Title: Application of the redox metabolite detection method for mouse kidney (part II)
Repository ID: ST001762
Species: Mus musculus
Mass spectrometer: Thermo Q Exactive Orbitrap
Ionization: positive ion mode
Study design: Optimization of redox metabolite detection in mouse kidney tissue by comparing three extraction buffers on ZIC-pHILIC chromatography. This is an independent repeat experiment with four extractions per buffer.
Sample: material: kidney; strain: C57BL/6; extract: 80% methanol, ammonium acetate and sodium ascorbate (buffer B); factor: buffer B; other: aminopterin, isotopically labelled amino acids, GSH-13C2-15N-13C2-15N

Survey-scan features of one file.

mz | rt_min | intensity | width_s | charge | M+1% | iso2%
232.043 | 8.05 | 1.2e5 | 61 | - | - | -
326.125 | 8.05 | 1.2e5 | 15 | - | - | -
297.097 | 8.05 | 1.1e5 | 13 | - | - | -
248.124 | 8.05 | 1.1e5 | 18 | - | - | -
302.053 | 8.05 | 1.0e5 | 13 | - | - | -
303.118 | 8.05 | 1.0e5 | 21 | - | - | -
76.022 | 8.05 | 8.0e4 | 19 | - | - | -
134.027 | 8.05 | 7.6e4 | 12 | - | - | -
112.076 | 8.05 | 7.1e4 | 25 | - | - | -
319.022 | 8.05 | 6.8e4 | 13 | - | - | -
438.379 | 8.05 | 5.1e4 | 13 | - | - | -
392.096 | 8.05 | 5.0e4 | 18 | - | - | -
247.129 | 8.07 | 4.2e5 | 13 | - | - | -
311.028 | 8.07 | 4.0e5 | 21 | - | - | -
343.161 | 8.07 | 3.9e5 | 15 | - | - | -
303.049 | 8.07 | 3.5e5 | 13 | - | - | -
295.051 | 8.07 | 3.5e5 | 21 | 1 | 17 | 17
333.010 | 8.07 | 3.3e5 | 27 | - | - | -
325.031 | 8.07 | 2.7e5 | 16 | - | - | -
365.143 | 8.07 | 2.4e5 | 15 | - | - | -
218.973 | 8.07 | 2.1e5 | 21 | - | - | -
258.044 | 8.07 | 2.0e5 | 24 | - | - | -
334.140 | 8.07 | 1.6e5 | 13 | - | - | -
262.003 | 8.07 | 1.3e5 | 16 | - | - | -
203.103 | 8.07 | 1.2e5 | 18 | - | - | -
274.187 | 8.07 | 1.1e5 | 18 | - | - | -
297.040 | 8.07 | 1.0e5 | 13 | - | - | -
117.102 | 8.07 | 7.4e4 | 125 | - | - | -
105.000 | 8.07 | 7.0e4 | 16 | - | - | -
322.295 | 8.07 | 5.8e4 | 43 | - | - | -
217.107 | 8.07 | 5.0e4 | 34 | - | - | -
244.191 | 8.07 | 4.8e4 | 42 | - | - | -
159.027 | 8.10 | 2.6e5 | 21 | - | - | -
370.172 | 8.10 | 1.7e5 | 12 | - | - | -
355.001 | 8.10 | 1.5e5 | 25 | - | - | -
447.066 | 8.10 | 1.3e5 | 16 | - | - | -
157.122 | 8.10 | 8.4e4 | 48 | - | - | -
302.087 | 8.10 | 6.4e4 | 9 | - | - | -
260.124 | 8.10 | 6.2e4 | 9 | - | - | -
277.176 | 8.10 | 6.1e4 | 7 | - | - | -
120.011 | 8.10 | 6.0e4 | 19 | - | - | -
149.060 | 8.10 | 6.0e4 | 13 | - | - | -
162.998 | 8.10 | 5.7e4 | 16 | - | - | -
109.101 | 8.10 | 5.0e4 | 52 | - | - | -
469.048 | 8.12 | 1.4e5 | 21 | - | - | -
154.071 | 8.12 | 1.3e5 | 16 | - | - | -
318.166 | 8.12 | 9.1e4 | 10 | - | - | -
182.012 | 8.12 | 8.8e4 | 25 | - | - | -
131.118 | 8.12 | 5.2e4 | 42 | - | - | -
274.110 | 8.12 | 5.0e4 | 9 | - | - | -
189.149 | 8.12 | 4.6e4 | 25 | - | - | -
298.966 | 8.12 | 4.4e4 | 9 | - | - | -
292.115 | 8.12 | 4.2e4 | 7 | - | - | -
269.039 | 8.15 | 2.6e5 | 15 | - | - | -
196.982 | 8.15 | 1.7e5 | 27 | - | - | -
220.969 | 8.15 | 1.1e5 | 21 | - | - | -
344.091 | 8.15 | 8.7e4 | 12 | - | - | -
388.173 | 8.15 | 6.7e4 | 7 | - | - | -
449.040 | 8.15 | 4.2e4 | 10 | - | - | -
331.077 | 8.15 | 4.1e4 | 9 | - | - | -
195.088 | 8.15 | 4.1e4 | 16 | - | - | -
263.013 | 8.15 | 3.6e4 | 10 | - | - | -
236.073 | 8.15 | 3.4e4 | 12 | - | - | -
334.186 | 8.17 | 3.7e5 | 15 | 1 | 18 | -
181.033 | 8.17 | 1.3e5 | 13 | - | - | -
241.031 | 8.17 | 1.1e5 | 15 | - | - | -
361.034 | 8.17 | 8.9e4 | 19 | - | - | -
291.021 | 8.17 | 8.2e4 | 15 | - | - | -
127.050 | 8.17 | 4.9e4 | 15 | - | - | -
168.123 | 8.17 | 4.8e4 | 34 | - | - | -
204.098 | 8.17 | 4.8e4 | 12 | - | - | -
968.360 | 8.17 | 4.3e4 | 9 | - | - | -
183.138 | 8.17 | 4.2e4 | 43 | - | - | -
270.217 | 8.17 | 3.9e4 | 21 | - | - | -
250.051 | 8.20 | 3.4e5 | 31 | - | - | -
203.139 | 8.20 | 2.1e5 | 13 | - | - | -
284.124 | 8.20 | 8.5e4 | 15 | - | - | -
131.082 | 8.20 | 8.2e4 | 16 | - | - | -
169.122 | 8.20 | 8.2e4 | 51 | - | - | -
166.107 | 8.20 | 6.8e4 | 49 | - | - | -
388.154 | 8.20 | 6.5e4 | 16 | - | - | -
145.170 | 8.20 | 6.1e4 | 43 | - | - | -
168.077 | 8.20 | 5.2e4 | 13 | - | - | -
147.080 | 8.20 | 5.0e4 | 36 | - | - | -
758.221 | 8.20 | 5.0e4 | 43 | - | - | -
221.153 | 8.20 | 4.9e4 | 31 | - | - | -
222.112 | 8.20 | 4.8e4 | 43 | - | - | -
285.200 | 8.20 | 4.5e4 | 24 | - | - | -
132.077 | 8.20 | 4.4e4 | 12 | - | - | -
432.238 | 8.20 | 3.5e4 | 22 | - | - | -
354.285 | 8.20 | 3.4e4 | 25 | - | - | -
339.052 | 8.22 | 1.4e5 | 18 | - | - | -
275.123 | 8.22 | 1.2e5 | 21 | - | - | -
618.059 | 8.22 | 1.1e5 | 15 | - | - | -
245.113 | 8.22 | 6.6e4 | 12 | - | - | -
246.181 | 8.22 | 6.5e4 | 13 | - | - | -
350.138 | 8.22 | 5.9e4 | 9 | - | - | -
362.959 | 8.22 | 5.7e4 | 13 | - | - | -
276.156 | 8.22 | 5.6e4 | 15 | - | - | -
347.181 | 8.22 | 5.4e4 | 13 | - | - | -
343.107 | 8.22 | 5.3e4 | 13 | - | - | -
336.164 | 8.22 | 4.5e4 | 9 | - | - | -
183.102 | 8.22 | 4.4e4 | 33 | - | - | -
596.077 | 8.25 | 3.1e5 | 15 | 1 | 22 | -
227.114 | 8.25 | 2.4e5 | 15 | - | - | -
156.150 | 8.25 | 4.5e4 | 30 | - | - | -
203.015 | 8.27 | 1.2e5 | 15 | - | - | -
249.096 | 8.27 | 4.8e4 | 12 | - | - | -
228.144 | 8.27 | 4.5e4 | 13 | - | - | -
396.120 | 8.27 | 4.4e4 | 6 | - | - | -
270.119 | 8.27 | 3.7e4 | 9 | - | - | -
170.165 | 8.27 | 3.4e4 | 10 | - | - | -
173.154 | 8.30 | 3.6e4 | 30 | - | - | -
117.960 | 8.30 | 3.4e4 | 9 | - | - | -
201.016 | 8.32 | 5.7e4 | 12 | - | - | -
308.046 | 8.32 | 3.4e4 | 9 | - | - | -
374.138 | 8.35 | 1.3e5 | 15 | - | - | -
291.155 | 8.35 | 1.3e5 | 22 | - | - | -
202.990 | 8.35 | 8.8e4 | 21 | - | - | -
387.147 | 8.35 | 6.9e4 | 10 | - | - | -
103.956 | 8.35 | 6.4e4 | 36 | - | - | -
87.044 | 8.35 | 5.9e4 | 24 | - | - | -
243.145 | 8.35 | 5.8e4 | 15 | - | - | -
214.984 | 8.35 | 5.6e4 | 16 | - | - | -
236.966 | 8.35 | 4.0e4 | 13 | - | - | -
406.132 | 8.37 | 1.7e5 | 34 | - | - | -
309.042 | 8.37 | 1.6e5 | 16 | - | - | -
361.172 | 8.37 | 5.3e4 | 15 | - | - | -
312.117 | 8.37 | 5.2e4 | 12 | - | - | -
244.933 | 8.37 | 4.1e4 | 9 | - | - | -
305.134 | 8.37 | 3.7e4 | 12 | - | - | -
576.411 | 8.37 | 3.4e4 | 19 | - | - | -
221.042 | 8.40 | 2.0e5 | 18 | - | - | -
183.086 | 8.40 | 1.1e5 | 19 | - | - | -
396.916 | 8.40 | 4.6e4 | 28 | - | - | -
384.150 | 8.40 | 3.8e4 | 16 | - | - | -
220.988 | 8.40 | 3.8e4 | 12 | - | - | -
233.063 | 8.42 | 1.9e5 | 24 | - | - | -
290.135 | 8.42 | 1.5e5 | 12 | - | - | -
322.107 | 8.42 | 1.2e5 | 13 | - | - | -
178.107 | 8.42 | 8.0e4 | 30 | - | - | -
162.929 | 8.42 | 7.0e4 | 18 | - | - | -
140.959 | 8.42 | 4.2e4 | 13 | - | - | -
234.149 | 8.42 | 3.9e4 | 10 | - | - | -
322.910 | 8.45 | 7.5e4 | 21 | - | - | -
389.239 | 8.45 | 5.9e4 | 13 | - | - | -
218.102 | 8.45 | 5.7e4 | 15 | - | - | -
157.086 | 8.45 | 3.7e4 | 13 | - | - | -
378.151 | 8.47 | 6.2e4 | 12 | - | - | -
143.082 | 8.47 | 3.6e4 | 22 | - | - | -
168.946 | 8.50 | 5.9e4 | 25 | - | - | -
186.944 | 8.50 | 4.2e4 | 18 | - | - | -
263.111 | 8.52 | 1.3e5 | 15 | - | - | -
144.927 | 8.52 | 1.1e5 | 27 | - | - | -
370.172 | 8.52 | 5.6e4 | 13 | - | - | -
202.922 | 8.52 | 5.4e4 | 19 | - | - | -
299.135 | 8.52 | 5.0e4 | 16 | - | - | -
361.208 | 8.52 | 5.0e4 | 9 | - | - | -
823.062 | 8.52 | 4.9e4 | 12 | - | - | -
157.170 | 8.52 | 3.4e4 | 10 | - | - | -
176.128 | 8.55 | 4.2e5 | 15 | 1 | 8 | -
200.103 | 8.55 | 3.0e5 | 16 | - | - | -
214.032 | 8.55 | 1.2e5 | 27 | - | - | -
244.129 | 8.55 | 1.1e5 | 15 | - | - | -
493.350 | 8.55 | 6.5e4 | 28 | - | - | -
202.069 | 8.55 | 5.6e4 | 27 | - | - | -
137.060 | 8.55 | 5.6e4 | 42 | - | - | -
279.047 | 8.55 | 5.1e4 | 18 | - | - | -
234.134 | 8.55 | 5.0e4 | 37 | - | - | -
274.092 | 8.55 | 4.9e4 | 16 | - | - | -
121.966 | 8.55 | 4.6e4 | 36 | - | - | -
285.093 | 8.55 | 4.3e4 | 7 | - | - | -
223.064 | 8.55 | 3.9e4 | 27 | - | - | -
256.175 | 8.55 | 3.4e4 | 16 | - | - | -
320.170 | 8.57 | 7.3e4 | 15 | - | - | -
275.160 | 8.57 | 6.3e4 | 21 | - | - | -
74.097 | 8.57 | 6.2e4 | 9 | - | - | -
234.918 | 8.57 | 5.4e4 | 25 | - | - | -
308.122 | 8.57 | 5.4e4 | 18 | - | - | -
454.192 | 8.57 | 5.2e4 | 10 | - | - | -
148.043 | 8.57 | 5.1e4 | 13 | - | - | -
658.150 | 8.57 | 4.9e4 | 15 | - | - | -
215.164 | 8.57 | 3.9e4 | 31 | - | - | -
308.279 | 8.57 | 3.8e4 | 18 | - | - | -
219.097 | 8.60 | 1.2e5 | 22 | - | - | -
310.113 | 8.60 | 1.1e5 | 16 | - | - | -
187.108 | 8.60 | 7.8e4 | 21 | - | - | -
332.095 | 8.60 | 6.4e4 | 13 | - | - | -
226.128 | 8.60 | 6.1e4 | 24 | - | - | -
339.131 | 8.60 | 5.5e4 | 13 | - | - | -
239.128 | 8.60 | 4.0e4 | 30 | - | - | -
185.590 | 8.60 | 3.9e4 | 7 | - | - | -
146.980 | 8.62 | 3.7e5 | 48 | - | - | -
205.118 | 8.62 | 2.7e5 | 16 | - | - | -
247.140 | 8.62 | 1.0e5 | 13 | - | - | -
186.160 | 8.62 | 1.0e5 | 91 | - | - | -
227.100 | 8.62 | 9.1e4 | 15 | - | - | -
177.069 | 8.62 | 6.3e4 | 15 | - | - | -
148.060 | 8.62 | 5.7e4 | 16 | - | - | -
154.134 | 8.62 | 5.3e4 | 37 | - | - | -
538.174 | 8.62 | 5.1e4 | 6 | - | - | -
175.091 | 8.62 | 4.0e4 | 12 | - | - | -
294.206 | 8.62 | 4.0e4 | 33 | - | - | -
254.175 | 8.62 | 3.8e4 | 21 | - | - | -
397.132 | 8.65 | 1.8e5 | 15 | - | - | -
213.085 | 8.65 | 1.6e5 | 13 | - | - | -
165.001 | 8.65 | 1.0e5 | 19 | - | - | -
244.079 | 8.65 | 8.0e4 | 16 | - | - | -
236.073 | 8.65 | 7.4e4 | 18 | - | - | -
139.018 | 8.65 | 7.3e4 | 146 | - | - | -
141.051 | 8.65 | 6.4e4 | 40 | - | - | -
308.028 | 8.65 | 4.0e4 | 10 | - | - | -
229.216 | 8.65 | 4.0e4 | 13 | - | - | -
174.076 | 8.65 | 3.9e4 | 7 | - | - | -
166.098 | 8.65 | 3.7e4 | 36 | - | - | -
144.066 | 8.65 | 3.7e4 | 10 | - | - | -
396.051 | 8.65 | 3.6e4 | 9 | - | - | -
180.087 | 8.67 | 2.1e5 | 28 | - | - | -
320.145 | 8.67 | 1.4e5 | 15 | - | - | -
822.310 | 8.67 | 1.3e5 | 22 | - | - | -
303.155 | 8.67 | 6.3e4 | 16 | - | - | -
142.048 | 8.67 | 4.7e4 | 7 | - | - | -
272.124 | 8.67 | 4.6e4 | 13 | - | - | -
161.030 | 8.67 | 4.1e4 | 13 | - | - | -
126.066 | 8.67 | 3.8e4 | 31 | - | - | -
102.055 | 8.70 | 2.2e5 | 16 | - | - | -
164.029 | 8.70 | 1.6e5 | 15 | - | - | -
74.060 | 8.70 | 1.6e5 | 18 | - | - | -
241.029 | 8.70 | 1.2e5 | 16 | - | - | -
316.188 | 8.70 | 8.4e4 | 31 | - | - | -
183.149 | 8.70 | 8.2e4 | 28 | - | - | -
176.092 | 8.70 | 8.1e4 | 12 | - | - | -
157.134 | 8.70 | 6.7e4 | 43 | - | - | -
406.985 | 8.70 | 6.4e4 | 18 | - | - | -
225.034 | 8.70 | 6.3e4 | 18 | - | - | -
145.050 | 8.70 | 5.9e4 | 13 | - | - | -
281.030 | 8.70 | 5.1e4 | 16 | - | - | -
221.063 | 8.70 | 4.2e4 | 10 | - | - | -
252.144 | 8.72 | 1.1e5 | 15 | - | - | -
354.202 | 8.72 | 1.0e5 | 13 | - | - | -
187.035 | 8.72 | 7.9e4 | 13 | - | - | -
216.066 | 8.72 | 7.6e4 | 16 | - | - | -
203.043 | 8.72 | 5.7e4 | 13 | - | - | -
219.047 | 8.72 | 5.0e4 | 13 | - | - | -
277.180 | 8.72 | 4.7e4 | 31 | - | - | -
424.996 | 8.72 | 4.6e4 | 12 | - | - | -
138.091 | 8.72 | 4.1e4 | 19 | - | - | -
200.041 | 8.72 | 4.0e4 | 7 | - | - | -
230.999 | 8.72 | 3.7e4 | 7 | - | - | -
388.173 | 8.75 | 1.9e5 | 12 | - | - | -
180.978 | 8.75 | 1.9e5 | 22 | - | - | -
391.102 | 8.75 | 1.7e5 | 12 | - | - | -
143.019 | 8.75 | 1.7e5 | 16 | - | - | -
156.083 | 8.75 | 1.0e5 | 7 | - | - | -
414.140 | 8.75 | 9.5e4 | 18 | - | - | -
335.095 | 8.75 | 8.8e4 | 7 | - | - | -
332.163 | 8.75 | 8.1e4 | 12 | - | - | -
203.040 | 8.75 | 7.4e4 | 13 | - | - | -
107.065 | 8.75 | 7.2e4 | 9 | - | - | -
202.960 | 8.75 | 7.1e4 | 16 | - | - | -
386.147 | 8.75 | 6.5e4 | 10 | - | - | -
385.004 | 8.75 | 5.9e4 | 13 | - | - | -
192.050 | 8.75 | 4.5e4 | 31 | - | - | -
157.074 | 8.77 | 2.0e5 | 13 | - | - | -
306.030 | 8.77 | 1.7e5 | 15 | - | - | -
349.118 | 8.77 | 1.1e5 | 22 | - | - | -
731.611 | 8.77 | 1.0e5 | 6 | - | - | -
710.095 | 8.77 | 1.0e5 | 10 | - | - | -
399.081 | 8.77 | 9.8e4 | 12 | - | - | -
822.186 | 8.77 | 9.8e4 | 19 | - | - | -
255.018 | 8.77 | 7.6e4 | 9 | - | - | -
275.087 | 8.77 | 6.1e4 | 16 | - | - | -
374.063 | 8.77 | 5.9e4 | 46 | - | - | -
888.816 | 8.77 | 5.7e4 | 12 | - | - | -
137.096 | 8.77 | 3.8e4 | 21 | - | - | -
118.079 | 8.80 | 4.3e5 | 13 | - | - | -
164.085 | 8.80 | 2.5e5 | 12 | - | - | -
688.115 | 8.80 | 2.5e5 | 10 | 1 | 25 | -
333.569 | 8.80 | 1.8e5 | 10 | - | - | -
731.388 | 8.80 | 1.8e5 | 10 | - | - | -
158.996 | 8.80 | 1.4e5 | 16 | - | - | -
194.033 | 8.80 | 1.3e5 | 9 | - | - | -
82.014 | 8.80 | 7.8e4 | 34 | - | - | -
89.060 | 8.80 | 7.2e4 | 155 | - | - | -
262.034 | 8.80 | 6.6e4 | 6 | - | - | -
154.059 | 8.82 | 4.4e5 | 9 | - | - | -
195.102 | 8.82 | 2.1e5 | 174 | - | - | -
133.069 | 8.82 | 1.6e5 | 6 | - | - | -
301.074 | 8.82 | 1.1e5 | 16 | - | - | -
177.051 | 8.82 | 1.0e5 | 13 | - | - | -
127.075 | 8.82 | 7.7e4 | 9 | - | - | -
124.999 | 8.84 | 4.4e5 | 10 | - | - | -
940.068 | 8.84 | 3.1e5 | 4 | - | - | -
123.040 | 8.84 | 2.6e5 | 49 | - | - | -
253.023 | 8.84 | 2.4e5 | 10 | - | - | -
182.165 | 8.84 | 1.7e5 | 24 | - | - | -
302.072 | 8.87 | 3.8e5 | 25 | - | - | -
169.986 | 8.87 | 3.0e5 | 9 | - | - | -
939.637 | 8.87 | 1.5e5 | 9 | - | - | -
553.169 | 8.89 | 4.4e5 | 6 | - | - | -
94.062 | 8.89 | 3.7e5 | 15 | - | - | -
468.141 | 8.89 | 3.1e5 | 7 | - | - | -
350.181 | 8.92 | 3.3e5 | 7 | - | - | -
769.124 | 8.92 | 3.2e5 | 10 | - | - | -
552.103 | 8.92 | 3.2e5 | 10 | - | - | -
304.150 | 8.97 | 4.0e5 | 22 | - | - | -
627.154 | 8.97 | 3.5e5 | 10 | - | - | -
115.050 | 8.99 | 3.9e5 | 16 | - | - | -
440.061 | 8.99 | 3.3e5 | 23 | - | - | -
111.092 | 9.02 | 3.8e5 | 22 | - | - | -
258.563 | 9.02 | 3.3e5 | 12 | - | - | -
822.435 | 9.02 | 3.0e5 | 22 | - | - | -
257.546 | 9.04 | 2.5e5 | 16 | - | - | -
71.072 | 9.06 | 2.8e5 | 23 | - | - | -
364.080 | 9.06 | 2.4e5 | 22 | - | - | -
87.055 | 9.06 | 2.3e5 | 13 | - | - | -
91.770 | 9.06 | 1.8e5 | 16 | - | - | -
124.087 | 9.09 | 2.4e5 | 15 | - | - | -
486.221 | 9.09 | 1.9e5 | 10 | - | - | -
620.081 | 9.11 | 3.1e5 | 18 | - | - | -
97.028 | 9.11 | 2.9e5 | 9 | - | - | -
848.128 | 9.11 | 2.3e5 | 7 | - | - | -
102.128 | 9.14 | 3.5e5 | 37 | - | - | -
170.058 | 9.16 | 4.3e5 | 12 | - | - | -
648.062 | 9.16 | 2.8e5 | 9 | - | - | -
72.081 | 9.16 | 1.2e5 | 18 | - | - | -
126.026 | 9.19 | 3.9e5 | 12 | - | - | -
127.020 | 9.19 | 3.8e5 | 20 | - | - | -
108.011 | 9.19 | 3.8e5 | 16 | - | - | -
559.158 | 9.19 | 2.1e5 | 9 | - | - | -
162.112 | 9.19 | 2.1e5 | 15 | - | - | -
170.093 | 9.19 | 2.0e5 | 38 | - | - | -
125.071 | 9.19 | 1.7e5 | 46 | - | - | -
177.124 | 9.21 | 1.1e5 | 15 | - | - | -
204.995 | 9.24 | 2.0e5 | 15 | - | - | -
235.042 | 9.24 | 1.5e5 | 9 | - | - | -
582.590 | 9.24 | 1.2e5 | 6 | - | - | -
520.085 | 9.24 | 1.1e5 | 6 | - | - | -
73.789 | 9.26 | 4.2e5 | 13 | - | - | -
914.146 | 9.26 | 2.9e5 | 10 | - | - | -
420.015 | 9.26 | 2.4e5 | 13 | - | - | -
295.000 | 9.26 | 1.3e5 | 10 | - | - | -
545.030 | 9.26 | 1.2e5 | 7 | - | - | -
203.184 | 9.26 | 7.8e4 | 60 | - | - | -
101.071 | 9.28 | 4.2e5 | 16 | - | - | -
345.078 | 9.28 | 2.6e5 | 15 | - | - | -
428.036 | 9.28 | 2.3e5 | 13 | - | - | -
384.549 | 9.28 | 1.8e5 | 6 | - | - | -
131.047 | 9.28 | 1.6e5 | 13 | - | - | -
382.038 | 9.28 | 1.0e5 | 10 | - | - | -
690.112 | 9.28 | 8.9e4 | 9 | - | - | -
448.364 | 9.28 | 8.6e4 | 55 | - | - | -
177.091 | 9.28 | 7.9e4 | 43 | - | - | -
185.154 | 9.28 | 7.6e4 | 24 | - | - | -
464.144 | 9.28 | 6.1e4 | 24 | - | - | -
169.086 | 9.28 | 5.1e4 | 12 | - | - | -
121.065 | 9.28 | 4.4e4 | 16 | - | - | -
147.125 | 9.31 | 1.7e5 | 10 | - | - | -
421.335 | 9.31 | 1.5e5 | 190 | - | - | -
172.116 | 9.31 | 1.4e5 | 174 | - | - | -
800.121 | 9.31 | 1.1e5 | 9 | - | - | -
768.090 | 9.31 | 1.1e5 | 12 | - | - | -
117.091 | 9.31 | 1.1e5 | 44 | - | - | -
240.142 | 9.31 | 1.0e5 | 27 | - | - | -
441.998 | 9.31 | 9.7e4 | 6 | - | - | -
225.054 | 9.31 | 9.5e4 | 10 | - | - | -
731.164 | 9.31 | 9.2e4 | 13 | - | - | -
307.150 | 9.31 | 8.8e4 | 12 | - | - | -
206.066 | 9.31 | 7.8e4 | 46 | - | - | -
137.065 | 9.31 | 7.5e4 | 19 | - | - | -
150.000 | 9.31 | 6.6e4 | 10 | - | - | -
332.999 | 9.31 | 4.9e4 | 19 | - | - | -
189.123 | 9.33 | 4.1e5 | 16 | - | - | -
811.114 | 9.33 | 3.9e5 | 12 | 1 | 31 | -
190.071 | 9.33 | 2.3e5 | 13 | - | - | -
277.139 | 9.33 | 1.8e5 | 12 | - | - | -
833.094 | 9.33 | 1.7e5 | 9 | - | - | -
936.126 | 9.33 | 1.5e5 | 9 | - | - | -
748.605 | 9.33 | 1.4e5 | 6 | - | - | -
737.614 | 9.33 | 1.3e5 | 7 | - | - | -
724.082 | 9.33 | 1.1e5 | 10 | - | - | -
173.092 | 9.33 | 1.1e5 | 15 | - | - | -
237.196 | 9.33 | 1.1e5 | 31 | - | - | -
301.114 | 9.33 | 1.0e5 | 12 | - | - | -
130.057 | 9.33 | 1.0e5 | 10 | - | - | -
214.180 | 9.33 | 9.7e4 | 274 | - | - | -
89.060 | 9.33 | 9.2e4 | 31 | - | - | -
102.091 | 9.33 | 8.6e4 | 41 | - | - | -
73.065 | 9.33 | 8.3e4 | 16 | - | - | -
266.088 | 9.33 | 8.3e4 | 33 | - | - | -
244.165 | 9.33 | 8.3e4 | 15 | - | - | -
87.055 | 9.33 | 7.0e4 | 10 | - | - | -
684.203 | 9.33 | 6.8e4 | 166 | - | - | -
185.960 | 9.33 | 6.3e4 | 6 | - | - | -
172.097 | 9.33 | 6.2e4 | 25 | - | - | -
166.098 | 9.33 | 5.7e4 | 9 | - | - | -
91.054 | 9.33 | 5.5e4 | 16 | - | - | -
250.086 | 9.33 | 5.4e4 | 13 | - | - | -
172.060 | 9.33 | 5.2e4 | 6 | - | - | -
342.141 | 9.36 | 2.8e5 | 13 | - | - | -
